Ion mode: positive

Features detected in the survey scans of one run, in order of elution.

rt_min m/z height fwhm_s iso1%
14.55 223.987 2.7e1 11 -
14.55 522.508 1.7e1 4 -
14.55 101.510 1.5e1 8 -
14.55 638.643 1.2e1 3 -
14.55 117.961 1.1e1 4 -
14.55 593.589 6.1e0 4 -
14.56 101.011 1.3e1 3 -
14.56 512.409 7.1e0 5 -
14.56 456.450 7.1e0 5 -
14.57 241.888 2.6e1 6 -
14.57 313.908 1.2e1 4 -
14.57 664.665 1.0e1 4 -
14.58 284.914 2.9e1 5 -
14.58 562.523 1.4e1 3 -
14.58 572.498 8.5e0 4 -
14.58 702.537 8.1e0 5 -
14.58 100.958 7.1e0 3 -
14.59 113.017 3.6e1 12 -
14.59 117.958 1.3e1 11 -
14.60 140.997 5.0e1 7 -
14.60 182.193 2.2e1 5 -
14.60 141.955 1.9e1 5 -
14.60 564.554 1.9e1 3 -
14.60 138.973 1.6e1 3 -
14.60 639.144 1.2e1 4 -
14.60 247.874 1.0e1 4 -
14.60 640.605 8.4e0 5 -
14.60 672.635 7.1e0 6 -
14.60 494.466 2.0e1 6 -
14.60 560.509 1.3e1 4 -
14.60 146.980 8.1e0 4 -
14.60 499.488 7.1e0 3 -
14.61 448.259 2.0e1 7 -
14.61 578.573 1.5e1 8 -
14.62 125.973 7.1e0 5 -
14.63 142.993 3.3e1 8 -
14.63 467.280 1.1e1 4 -
14.63 590.574 1.1e1 7 -
14.63 215.895 7.1e0 4 -
14.64 522.488 1.8e1 3 -
